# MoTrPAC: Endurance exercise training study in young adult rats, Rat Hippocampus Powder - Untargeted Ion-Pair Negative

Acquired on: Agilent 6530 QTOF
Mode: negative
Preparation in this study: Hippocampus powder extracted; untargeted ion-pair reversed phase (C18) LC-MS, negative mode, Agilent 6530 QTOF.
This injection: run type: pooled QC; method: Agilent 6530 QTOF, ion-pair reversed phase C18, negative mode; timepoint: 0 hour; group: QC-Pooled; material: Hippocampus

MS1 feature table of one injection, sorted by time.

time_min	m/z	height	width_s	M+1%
17.13	572.310	1.8e3	7	-
17.13	678.518	1.6e3	6	63
17.13	1071.194	1.4e3	25	-
17.13	595.234	1.3e3	5	-
17.15	615.534	3.5e3	5	38
17.15	793.534	3.3e3	8	-
17.15	958.966	2.1e3	7	80
17.15	457.241	2.0e3	10	-
17.15	801.611	1.9e3	25	-
17.15	947.970	1.9e3	9	165
17.15	937.980	1.7e3	8	69
17.15	795.552	1.6e3	23	-
17.15	864.591	1.5e3	9	-
17.15	852.561	1.5e3	6	-
17.15	536.270	1.3e3	14	-
17.16	394.258	3.2e3	9	-
17.16	391.284	3.0e3	10	-
17.16	977.913	2.0e3	9	76
17.16	957.472	1.4e3	9	85
17.16	810.498	1.2e3	9	-
17.18	454.266	2.3e3	9	39
17.18	564.344	2.2e3	8	46
17.18	1102.453	1.6e3	25	-
17.18	882.516	1.4e3	15	-
17.18	476.261	1.2e3	7	-
17.20	741.809	2.6e3	18	-
17.20	544.281	1.9e3	13	45
17.20	889.580	1.5e3	11	-
17.20	832.557	1.4e3	11	-
17.20	856.563	1.4e3	22	-
17.20	836.522	1.4e3	8	-
17.21	1189.443	1.9e3	25	-
17.21	777.577	1.7e3	8	-
17.21	1020.494	1.6e3	23	-
17.21	743.638	1.3e3	17	-
17.21	433.225	1.3e3	7	-
17.23	1105.527	4.2e3	15	77
17.23	744.600	1.6e3	7	-
17.23	463.289	1.4e3	10	-
17.23	916.593	1.3e3	14	-
17.25	446.331	3.9e3	9	36
17.25	793.549	3.0e3	9	-
17.25	1111.209	1.2e3	23	-
17.26	1158.999	3.5e3	11	68
17.26	1116.025	2.1e3	9	-
17.26	1118.513	2.0e3	13	-
17.26	706.559	1.8e3	12	-
17.26	956.640	1.5e3	18	-
17.26	854.552	1.3e3	4	-
17.26	923.162	1.2e3	23	-
17.26	944.587	1.2e3	8	-
17.28	1105.036	3.2e3	10	102
17.28	409.311	3.1e3	8	-
17.28	1137.511	2.6e3	11	92
17.28	365.032	2.0e3	22	-
17.28	571.854	1.8e3	21	-
17.28	929.113	1.8e3	25	-
17.28	225.926	1.4e3	6	-
17.28	781.081	1.3e3	22	-
17.30	472.347	4.3e3	8	30
17.30	841.562	1.6e3	18	-
17.30	1115.016	1.5e3	11	84
17.30	1139.014	1.2e3	10	-
17.31	933.503	1.6e3	15	-
17.31	339.200	1.3e3	24	-
17.31	1113.497	1.3e3	11	80
17.31	901.588	1.2e3	18	-
17.33	209.949	4.1e3	25	-
17.33	704.573	3.7e3	24	-
17.35	1159.499	3.8e3	11	-
17.35	1076.026	2.7e3	19	-
17.35	864.496	1.6e3	10	58
17.36	652.596	2.4e3	25	-
17.36	835.538	1.7e3	19	-
17.36	387.025	1.3e3	22	-
17.38	863.486	1.8e3	11	-
17.40	389.310	3.0e3	25	-
17.40	767.554	1.9e3	23	-
17.40	427.322	1.9e3	9	-
17.40	911.577	1.4e3	14	-
17.40	742.649	1.2e3	20	-
17.40	428.324	1.2e3	6	-
17.41	733.620	4.3e3	24	-
17.41	1019.490	3.5e3	25	-
17.41	794.553	2.3e3	16	-
17.41	886.585	1.8e3	20	-
17.41	231.944	1.6e3	15	-
17.41	463.012	1.4e3	17	-
17.43	839.490	3.6e3	7	-
17.43	701.594	1.9e3	25	-
17.45	889.581	1.4e3	7	-
17.45	711.613	1.2e3	19	-
17.46	837.557	1.7e3	19	-
17.46	141.017	1.4e3	8	-
17.46	846.780	1.2e3	24	-
17.48	850.639	1.4e3	21	-
